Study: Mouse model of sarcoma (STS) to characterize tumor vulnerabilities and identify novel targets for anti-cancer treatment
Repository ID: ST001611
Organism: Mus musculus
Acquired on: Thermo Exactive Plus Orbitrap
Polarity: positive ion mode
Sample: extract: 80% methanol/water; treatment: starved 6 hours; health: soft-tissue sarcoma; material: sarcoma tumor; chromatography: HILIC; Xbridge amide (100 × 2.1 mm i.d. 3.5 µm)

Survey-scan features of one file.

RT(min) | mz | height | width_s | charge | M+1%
1.78 | 320.129 | 9.7e4 | 7 | - | -
1.78 | 148.025 | 9.6e4 | 5 | - | -
1.78 | 218.154 | 9.5e4 | 5 | - | -
1.78 | 203.143 | 9.3e4 | 7 | - | -
1.78 | 474.249 | 9.2e4 | 7 | - | -
1.78 | 361.986 | 8.2e4 | 7 | - | -
1.78 | 137.060 | 7.7e4 | 19 | - | -
1.78 | 310.181 | 7.0e4 | 5 | - | -
1.78 | 288.232 | 6.4e4 | 5 | - | -
1.80 | 261.222 | 4.2e5 | 8 | 1 | 21
1.80 | 409.162 | 3.9e5 | 8 | 1 | 26
1.80 | 138.092 | 3.8e5 | 7 | - | -
1.80 | 93.070 | 3.6e5 | 11 | - | -
1.80 | 166.112 | 3.2e5 | 7 | 2 | 23
1.80 | 200.201 | 3.2e5 | 6 | - | -
1.80 | 425.136 | 3.1e5 | 8 | - | -
1.80 | 207.095 | 2.6e5 | 6 | - | -
1.80 | 292.228 | 2.6e5 | 8 | - | -
1.80 | 132.081 | 2.5e5 | 8 | - | -
1.80 | 270.243 | 2.5e5 | 8 | - | -
1.80 | 181.086 | 2.3e5 | 15 | - | -
1.80 | 310.238 | 2.2e5 | 7 | - | -
1.80 | 352.264 | 2.2e5 | 8 | - | -
1.80 | 119.086 | 2.1e5 | 13 | - | -
1.80 | 252.233 | 1.9e5 | 8 | - | -
1.80 | 214.159 | 1.9e5 | 12 | - | -
1.80 | 135.117 | 1.7e5 | 11 | - | -
1.80 | 216.123 | 1.6e5 | 5 | - | -
1.80 | 328.249 | 1.6e5 | 8 | - | -
1.80 | 341.316 | 1.6e5 | 7 | - | -
1.80 | 123.081 | 1.5e5 | 17 | - | -
1.80 | 224.020 | 1.5e5 | 8 | - | -
1.80 | 637.306 | 1.4e5 | 7 | - | -
1.80 | 291.186 | 1.4e5 | 7 | - | -
1.80 | 313.237 | 1.3e5 | 11 | - | -
1.80 | 400.233 | 1.3e5 | 13 | - | -
1.80 | 358.980 | 1.2e5 | 11 | - | -
1.80 | 318.241 | 1.2e5 | 9 | - | -
1.80 | 342.243 | 1.2e5 | 6 | - | -
1.80 | 145.101 | 1.2e5 | 12 | - | -
1.80 | 159.117 | 1.2e5 | 11 | - | -
1.80 | 226.217 | 1.1e5 | 8 | - | -
1.80 | 175.112 | 1.1e5 | 15 | - | -
1.80 | 212.201 | 1.1e5 | 24 | - | -
1.80 | 226.194 | 9.7e4 | 7 | - | -
1.80 | 239.031 | 8.7e4 | 12 | - | -
1.80 | 359.212 | 8.5e4 | 5 | - | -
1.80 | 174.630 | 8.4e4 | 6 | - | -
1.80 | 376.321 | 8.4e4 | 7 | - | -
1.80 | 94.065 | 8.3e4 | 9 | - | -
1.80 | 216.175 | 7.8e4 | 20 | - | -
1.80 | 268.227 | 7.4e4 | 5 | - | -
1.80 | 265.108 | 7.3e4 | 6 | - | -
1.80 | 219.138 | 6.9e4 | 12 | - | -
1.82 | 272.259 | 4.2e5 | 6 | - | -
1.82 | 345.233 | 3.9e5 | 11 | 1 | 29
1.82 | 336.233 | 3.8e5 | 7 | 1 | 38
1.82 | 208.134 | 3.7e5 | 8 | - | -
1.82 | 455.172 | 3.6e5 | 8 | 1 | 30
1.82 | 173.111 | 3.3e5 | 6 | - | -
1.82 | 654.333 | 3.3e5 | 7 | 1 | 41
1.82 | 324.290 | 2.7e5 | 8 | - | -
1.82 | 109.101 | 2.5e5 | 18 | - | -
1.82 | 300.993 | 2.5e5 | 7 | - | -
1.82 | 201.117 | 2.3e5 | 7 | - | -
1.82 | 265.144 | 2.1e5 | 14 | - | -
1.82 | 314.269 | 2.1e5 | 7 | - | -
1.82 | 342.300 | 2.0e5 | 7 | - | -
1.82 | 200.144 | 2.0e5 | 6 | - | -
1.82 | 186.128 | 1.9e5 | 6 | - | -
1.82 | 458.348 | 1.9e5 | 8 | - | -
1.82 | 121.101 | 1.9e5 | 12 | - | -
1.82 | 420.311 | 1.8e5 | 5 | - | -
1.82 | 158.154 | 1.7e5 | 7 | - | -
1.82 | 184.170 | 1.6e5 | 9 | - | -
1.82 | 86.006 | 1.6e5 | 8 | - | -
1.82 | 316.176 | 1.6e5 | 9 | - | -
1.82 | 133.101 | 1.6e5 | 13 | - | -
1.82 | 242.212 | 1.5e5 | 6 | - | -
1.82 | 445.322 | 1.5e5 | 8 | - | -
1.82 | 147.095 | 1.5e5 | 6 | - | -
1.82 | 99.044 | 1.5e5 | 15 | - | -
1.82 | 151.112 | 1.4e5 | 13 | - | -
1.82 | 156.139 | 1.4e5 | 11 | - | -
1.82 | 343.332 | 1.4e5 | 6 | - | -
1.82 | 170.154 | 1.3e5 | 11 | - | -
1.82 | 135.081 | 1.3e5 | 14 | - | -
1.82 | 187.112 | 1.3e5 | 9 | - | -
1.82 | 207.138 | 1.3e5 | 9 | - | -
1.82 | 123.117 | 1.3e5 | 13 | - | -
1.82 | 414.321 | 1.3e5 | 9 | - | -
1.82 | 379.285 | 1.3e5 | 11 | - | -
1.82 | 349.264 | 1.3e5 | 5 | - | -
1.82 | 281.139 | 1.2e5 | 14 | - | -
1.82 | 111.081 | 1.2e5 | 17 | - | -
1.82 | 172.170 | 1.2e5 | 7 | - | -
1.82 | 200.118 | 1.1e5 | 6 | - | -
1.82 | 198.128 | 1.1e5 | 7 | - | -
1.82 | 125.096 | 1.1e5 | 14 | - | -
1.82 | 300.181 | 1.1e5 | 11 | - | -
1.82 | 290.212 | 1.1e5 | 8 | - | -
1.82 | 139.076 | 1.1e5 | 16 | - | -
1.82 | 147.117 | 1.0e5 | 12 | - | -
1.82 | 311.185 | 1.0e5 | 14 | - | -
1.82 | 209.154 | 1.0e5 | 14 | - | -
1.82 | 195.138 | 1.0e5 | 12 | - | -
1.82 | 239.164 | 1.0e5 | 12 | - | -
1.82 | 247.178 | 1.0e5 | 9 | - | -
1.82 | 258.207 | 9.8e4 | 7 | - | -
1.82 | 291.196 | 9.6e4 | 11 | - | -
1.82 | 161.133 | 9.5e4 | 11 | - | -
1.82 | 295.191 | 9.3e4 | 14 | - | -
1.82 | 403.285 | 9.2e4 | 8 | - | -
1.82 | 261.197 | 9.2e4 | 6 | - | -
1.82 | 349.201 | 8.9e4 | 13 | - | -
1.82 | 233.154 | 8.9e4 | 17 | - | -
1.82 | 269.175 | 8.9e4 | 13 | - | -
1.82 | 309.170 | 8.9e4 | 15 | - | -
1.82 | 480.338 | 8.8e4 | 11 | - | -
1.82 | 307.191 | 8.3e4 | 11 | - | -
1.82 | 147.081 | 8.1e4 | 17 | - | -
1.82 | 113.060 | 8.0e4 | 12 | - | -
1.82 | 333.206 | 7.8e4 | 9 | - | -
1.82 | 223.170 | 7.7e4 | 13 | - | -
1.82 | 309.206 | 7.6e4 | 12 | - | -
1.82 | 193.159 | 7.6e4 | 8 | - | -
1.82 | 277.180 | 7.6e4 | 14 | - | -
1.82 | 323.185 | 7.3e4 | 12 | - | -
1.82 | 241.144 | 7.0e4 | 11 | - | -
1.82 | 173.133 | 6.9e4 | 8 | - | -
1.82 | 185.133 | 6.8e4 | 8 | - | -
1.82 | 191.143 | 6.7e4 | 14 | - | -
1.82 | 113.096 | 6.2e4 | 6 | - | -
1.84 | 228.196 | 4.4e5 | 6 | - | -
1.84 | 178.112 | 4.1e5 | 5 | - | -
1.84 | 267.160 | 3.9e5 | 12 | - | -
1.84 | 245.227 | 3.3e5 | 8 | - | -
1.84 | 95.086 | 3.2e5 | 14 | - | -
1.84 | 86.097 | 3.1e5 | 34 | - | -
1.84 | 355.217 | 2.9e5 | 19 | 1 | 30
1.84 | 167.107 | 2.8e5 | 13 | - | -
1.84 | 363.280 | 2.7e5 | 8 | - | -
1.84 | 104.107 | 2.7e5 | 34 | - | -
1.84 | 220.145 | 2.2e5 | 5 | - | -
1.84 | 214.180 | 2.2e5 | 8 | - | -
1.84 | 109.065 | 2.1e5 | 14 | - | -
1.84 | 209.118 | 2.1e5 | 13 | - | -
1.84 | 193.123 | 2.1e5 | 13 | - | -
1.84 | 546.401 | 1.9e5 | 6 | - | -
1.84 | 502.375 | 1.8e5 | 9 | - | -
1.84 | 446.316 | 1.7e5 | 16 | - | -
1.84 | 426.301 | 1.6e5 | 8 | - | -
1.84 | 177.128 | 1.6e5 | 11 | - | -
1.84 | 249.149 | 1.6e5 | 13 | - | -
1.84 | 198.186 | 1.5e5 | 20 | - | -
1.84 | 81.070 | 1.5e5 | 13 | - | -
1.84 | 133.080 | 1.4e5 | 5 | - | -
1.84 | 223.133 | 1.4e5 | 14 | - | -
1.84 | 364.284 | 1.4e5 | 7 | - | -
1.84 | 191.107 | 1.3e5 | 13 | - | -
1.84 | 351.217 | 1.3e5 | 11 | - | -
1.84 | 107.086 | 1.3e5 | 14 | - | -
1.84 | 286.181 | 1.3e5 | 11 | - | -
1.84 | 590.427 | 1.3e5 | 7 | - | -
1.84 | 149.096 | 1.2e5 | 14 | - | -
1.84 | 367.212 | 1.2e5 | 12 | - | -
1.84 | 294.280 | 1.2e5 | 13 | - | -
1.84 | 97.065 | 1.1e5 | 20 | - | -
1.84 | 251.128 | 1.1e5 | 15 | - | -
1.84 | 559.520 | 1.1e5 | 7 | - | -
1.84 | 137.096 | 1.1e5 | 17 | - | -
1.84 | 335.222 | 1.1e5 | 12 | - | -
1.84 | 302.197 | 1.0e5 | 9 | - | -
1.84 | 237.149 | 1.0e5 | 15 | - | -
1.84 | 339.232 | 1.0e5 | 9 | - | -
1.84 | 293.175 | 1.0e5 | 13 | - | -
1.84 | 181.123 | 9.8e4 | 15 | - | -
1.84 | 239.128 | 9.8e4 | 15 | - | -
1.84 | 354.243 | 9.7e4 | 11 | - | -
1.84 | 242.248 | 9.4e4 | 7 | - | -
1.84 | 149.133 | 9.2e4 | 12 | - | -
1.84 | 235.133 | 9.1e4 | 15 | - | -
1.84 | 205.123 | 8.9e4 | 14 | - | -
1.84 | 151.076 | 8.6e4 | 21 | - | -
1.84 | 197.118 | 8.2e4 | 15 | - | -
1.84 | 318.191 | 7.8e4 | 12 | - | -
1.84 | 337.202 | 7.7e4 | 10 | - | -
1.84 | 165.128 | 7.4e4 | 5 | - | -
1.84 | 142.123 | 7.3e4 | 19 | - | -
1.84 | 255.159 | 7.2e4 | 12 | - | -
1.84 | 253.180 | 7.2e4 | 12 | - | -
1.84 | 163.112 | 6.9e4 | 21 | - | -
1.86 | 193.131 | 4.9e5 | 6 | - | -
1.86 | 215.096 | 3.0e5 | 10 | - | -
1.86 | 89.071 | 2.7e5 | 26 | - | -
1.86 | 158.097 | 2.4e5 | 12 | - | -
1.86 | 302.246 | 1.6e5 | 17 | - | -
1.86 | 251.165 | 1.4e5 | 14 | - | -
1.86 | 282.073 | 1.3e5 | 10 | - | -
1.86 | 300.701 | 1.3e5 | 7 | - | -
1.86 | 200.165 | 1.3e5 | 8 | - | -
1.86 | 395.338 | 1.2e5 | 5 | - | -
1.86 | 253.144 | 1.1e5 | 14 | - | -
1.86 | 139.112 | 9.6e4 | 15 | - | -
1.86 | 127.076 | 9.2e4 | 17 | - | -
1.86 | 300.305 | 8.2e4 | 18 | - | -
1.88 | 172.147 | 2.0e5 | 8 | - | -
1.88 | 186.149 | 1.0e5 | 8 | - | -
1.88 | 141.091 | 9.4e4 | 15 | - | -
1.88 | 169.123 | 8.4e4 | 18 | - | -
1.88 | 187.144 | 8.2e4 | 19 | - | -
1.90 | 183.102 | 5.1e5 | 12 | 1 | 10
1.90 | 211.133 | 3.2e5 | 14 | - | -
1.90 | 599.391 | 3.0e5 | 7 | - | -
1.90 | 480.279 | 2.3e5 | 6 | - | -
1.90 | 95.049 | 2.1e5 | 14 | - | -
1.90 | 226.181 | 2.1e5 | 6 | - | -
1.90 | 165.091 | 2.0e5 | 17 | - | -
1.90 | 516.300 | 2.0e5 | 5 | - | -
1.90 | 283.155 | 1.9e5 | 15 | - | -
1.90 | 583.325 | 1.8e5 | 6 | - | -
1.90 | 361.274 | 1.8e5 | 5 | - | -
1.90 | 570.283 | 1.7e5 | 5 | - | -
1.90 | 119.064 | 1.6e5 | 18 | - | -
1.90 | 365.196 | 1.6e5 | 13 | - | -
1.90 | 370.296 | 1.5e5 | 7 | - | -
1.90 | 153.091 | 1.4e5 | 17 | - | -
1.90 | 172.133 | 1.3e5 | 19 | - | -
1.90 | 498.290 | 1.3e5 | 5 | - | -
1.90 | 623.349 | 1.3e5 | 5 | - | -
1.90 | 244.191 | 1.2e5 | 12 | - | -
1.90 | 396.311 | 1.2e5 | 10 | - | -
1.90 | 368.280 | 1.1e5 | 5 | - | -
1.90 | 128.107 | 1.1e5 | 23 | - | -
1.90 | 235.142 | 8.7e4 | 13 | - | -
1.90 | 359.249 | 8.5e4 | 14 | - | -
1.90 | 195.102 | 8.3e4 | 16 | - | -
1.90 | 125.060 | 7.9e4 | 22 | - | -
1.90 | 246.170 | 7.7e4 | 31 | - | -
1.90 | 207.102 | 7.6e4 | 10 | - | -
1.90 | 269.139 | 7.6e4 | 13 | - | -
1.90 | 324.084 | 7.3e4 | 10 | - | -
1.90 | 373.265 | 7.0e4 | 13 | - | -
1.92 | 143.118 | 5.0e5 | 22 | - | -
1.92 | 364.191 | 3.7e5 | 8 | - | -
1.92 | 124.087 | 1.9e5 | 77 | - | -
1.92 | 181.029 | 1.9e5 | 8 | - | -
1.92 | 344.280 | 1.1e5 | 5 | - | -
1.92 | 385.275 | 1.0e5 | 6 | - | -
1.92 | 161.075 | 8.0e4 | 17 | - | -
1.92 | 224.038 | 6.8e4 | 17 | - | -
1.92 | 271.155 | 6.2e4 | 8 | - | -
1.92 | 213.113 | 5.5e4 | 17 | - | -
1.94 | 82.537 | 1.4e5 | 13 | - | -
1.94 | 222.113 | 1.3e5 | 19 | - | -
1.94 | 316.249 | 1.1e5 | 6 | - | -
1.94 | 227.128 | 1.0e5 | 15 | - | -
1.94 | 274.275 | 9.1e4 | 7 | - | -
1.94 | 169.086 | 8.8e4 | 12 | - | -
1.94 | 175.119 | 7.5e4 | 7 | - | -
1.94 | 123.040 | 7.4e4 | 6 | - | -
1.96 | 158.013 | 3.3e5 | 11 | - | -
1.96 | 115.958 | 2.1e5 | 20 | - | -
1.96 | 194.082 | 2.1e5 | 10 | - | -
1.96 | 116.986 | 1.7e5 | 8 | - | -
1.96 | 82.014 | 1.2e5 | 7 | - | -
1.96 | 325.322 | 1.1e5 | 11 | - | -
1.96 | 101.008 | 1.1e5 | 8 | - | -
1.96 | 131.118 | 8.7e4 | 19 | - | -
1.96 | 267.181 | 8.6e4 | 18 | - | -
1.96 | 535.520 | 8.3e4 | 12 | - | -
1.96 | 152.048 | 7.9e4 | 30 | - | -
1.96 | 355.285 | 7.7e4 | 19 | - | -
1.96 | 143.004 | 7.5e4 | 7 | - | -
1.96 | 74.931 | 7.2e4 | 8 | - | -
1.96 | 116.071 | 6.8e4 | 31 | - | -
1.96 | 125.071 | 6.6e4 | 22 | - | -
1.96 | 154.035 | 6.0e4 | 7 | - | -
1.96 | 74.060 | 6.0e4 | 37 | - | -
1.96 | 102.968 | 5.1e4 | 5 | - | -
1.96 | 172.046 | 5.0e4 | 6 | - | -
1.98 | 520.369 | 2.5e5 | 14 | 1 | 45
1.98 | 165.114 | 1.2e5 | 20 | - | -
1.98 | 195.062 | 1.1e5 | 6 | - | -
1.98 | 229.143 | 1.1e5 | 20 | - | -
1.98 | 314.218 | 9.1e4 | 18 | - | -
1.98 | 164.043 | 9.1e4 | 18 | - | -
1.98 | 82.998 | 8.7e4 | 10 | - | -
1.98 | 170.013 | 7.9e4 | 7 | - | -
1.98 | 328.234 | 7.3e4 | 17 | - | -
1.98 | 188.023 | 6.3e4 | 14 | - | -
2.00 | 345.348 | 1.4e5 | 12 | - | -
2.00 | 84.044 | 7.1e4 | 31 | - | -
2.00 | 282.305 | 6.1e4 | 10 | - | -
2.00 | 511.520 | 5.2e4 | 8 | - | -
2.00 | 122.081 | 4.8e4 | 17 | - | -
2.00 | 100.112 | 4.7e4 | 33 | - | -
2.00 | 130.086 | 4.7e4 | 5 | - | -
2.02 | 322.272 | 5.0e5 | 14 | 1 | 24
2.02 | 327.337 | 4.6e5 | 12 | - | -
2.02 | 561.536 | 3.7e5 | 13 | 1 | 42
2.02 | 136.062 | 2.2e5 | 44 | - | -
2.02 | 382.311 | 1.9e5 | 17 | 1 | 33
2.02 | 353.267 | 7.7e4 | 10 | - | -
2.02 | 75.071 | 5.2e4 | 10 | - | -
2.02 | 294.222 | 5.2e4 | 10 | - | -
2.02 | 151.033 | 3.6e4 | 7 | - | -
2.04 | 544.369 | 3.6e5 | 12 | 1 | 40
2.04 | 247.242 | 2.1e5 | 13 | - | -
2.04 | 334.274 | 1.5e5 | 13 | 1 | 31
2.04 | 70.569 | 1.1e5 | 13 | - | -
2.04 | 581.562 | 1.0e5 | 11 | - | -
2.04 | 403.311 | 8.0e4 | 7 | - | -
2.04 | 226.217 | 7.2e4 | 11 | - | -
2.04 | 240.233 | 5.4e4 | 13 | - | -
2.04 | 380.353 | 4.9e4 | 10 | - | -
2.04 | 150.027 | 3.8e4 | 11 | - | -
2.08 | 331.285 | 4.1e5 | 13 | 1 | 23
2.08 | 270.279 | 2.7e5 | 14 | 1 | 21
2.08 | 282.267 | 2.5e5 | 10 | - | -
2.08 | 313.274 | 2.3e5 | 12 | 1 | 18
2.08 | 348.311 | 1.2e5 | 13 | - | -
2.08 | 282.258 | 1.1e5 | 11 | - | -
2.08 | 151.123 | 8.7e4 | 18 | - | -
2.08 | 146.118 | 7.5e4 | 33 | - | -
2.08 | 264.673 | 6.9e4 | 10 | - | -
2.08 | 72.081 | 6.9e4 | 24 | - | -
2.08 | 299.127 | 5.6e4 | 34 | - | -
2.08 | 374.326 | 5.2e4 | 11 | - | -
2.08 | 211.997 | 4.3e4 | 14 | - | -
2.08 | 144.121 | 4.0e4 | 16 | - | -
2.08 | 239.237 | 3.4e4 | 7 | - | -
2.10 | 314.306 | 2.4e5 | 13 | 1 | 22
2.10 | 441.788 | 2.3e5 | 19 | 2 | 54
2.10 | 357.300 | 1.6e5 | 24 | - | -
2.10 | 296.295 | 1.6e5 | 13 | - | -
2.10 | 317.216 | 1.6e5 | 19 | - | -
2.10 | 181.026 | 1.6e5 | 19 | - | -
2.10 | 159.113 | 1.4e5 | 22 | - | -
2.10 | 371.327 | 9.1e4 | 17 | - | -
2.10 | 528.338 | 9.0e4 | 14 | 1 | 44
2.10 | 103.087 | 4.6e4 | 16 | - | -
2.10 | 120.045 | 4.6e4 | 10 | - | -
2.10 | 284.207 | 3.9e4 | 10 | - | -
2.10 | 236.150 | 3.5e4 | 13 | - | -
2.10 | 114.055 | 3.0e4 | 8 | - | -
2.12 | 300.202 | 4.2e5 | 14 | 1 | 17
2.12 | 283.176 | 3.4e5 | 14 | - | -
2.12 | 344.228 | 2.7e5 | 22 | - | -
2.12 | 117.102 | 2.7e5 | 22 | - | -
2.12 | 485.359 | 1.5e5 | 22 | 1 | 34
2.12 | 137.071 | 1.3e5 | 13 | - | -
2.12 | 145.097 | 1.1e5 | 13 | - | -
2.12 | 253.165 | 8.3e4 | 20 | - | -
2.12 | 215.139 | 8.0e4 | 14 | - | -
2.12 | 72.045 | 7.4e4 | 16 | - | -
2.12 | 132.102 | 7.3e4 | 40 | - | -
2.12 | 240.072 | 6.9e4 | 16 | - | -
2.12 | 198.053 | 6.0e4 | 16 | - | -
2.12 | 234.134 | 4.1e4 | 10 | - | -
2.12 | 130.159 | 3.5e4 | 8 | - | -
2.12 | 201.124 | 3.2e4 | 23 | - | -
2.14 | 609.593 | 1.5e5 | 10 | 1 | 55
2.14 | 388.255 | 7.8e4 | 20 | - | -
2.14 | 627.604 | 7.5e4 | 10 | - | -
2.14 | 190.054 | 7.0e4 | 28 | - | -
2.14 | 261.131 | 6.5e4 | 11 | - | -
2.14 | 202.108 | 5.6e4 | 18 | - | -
2.14 | 327.201 | 5.2e4 | 19 | - | -
2.14 | 432.280 | 4.8e4 | 7 | - | -
2.14 | 176.071 | 4.2e4 | 10 | - | -
2.14 | 245.186 | 3.6e4 | 7 | - | -
2.14 | 154.980 | 3.2e4 | 6 | - | -
2.16 | 243.183 | 2.6e5 | 22 | 2 | 36
2.16 | 375.311 | 1.3e5 | 19 | - | -
2.16 | 677.458 | 7.7e4 | 13 | 1 | 46
2.16 | 329.005 | 5.8e4 | 31 | - | -
2.16 | 242.100 | 3.8e4 | 6 | - | -
2.16 | 152.983 | 3.4e4 | 6 | - | -
2.18 | 360.290 | 4.4e4 | 7 | - | -
2.18 | 540.389 | 4.4e4 | 12 | - | -
2.18 | 182.030 | 4.0e4 | 16 | - | -
2.18 | 480.348 | 3.8e4 | 7 | - | -
2.18 | 133.086 | 3.6e4 | 13 | - | -
2.20 | 373.379 | 3.9e5 | 13 | 1 | 24
2.20 | 433.285 | 2.9e5 | 12 | 1 | 26
2.20 | 256.176 | 1.5e5 | 13 | - | -
2.20 | 328.295 | 1.4e5 | 12 | - | -
2.20 | 677.617 | 6.7e4 | 10 | - | -
2.20 | 560.400 | 6.7e4 | 19 | - | -
2.20 | 284.178 | 4.8e4 | 12 | - | -
2.20 | 328.359 | 4.4e4 | 10 | - | -
2.20 | 305.157 | 3.4e4 | 10 | - | -
2.20 | 154.045 | 3.2e4 | 7 | - | -
2.22 | 195.123 | 2.1e5 | 17 | - | -
2.22 | 176.038 | 1.4e5 | 32 | - | -
2.22 | 131.082 | 7.9e4 | 17 | - | -
2.22 | 689.655 | 6.1e4 | 8 | 1 | 58
2.22 | 227.176 | 4.5e4 | 13 | - | -
2.22 | 376.314 | 3.9e4 | 16 | - | -
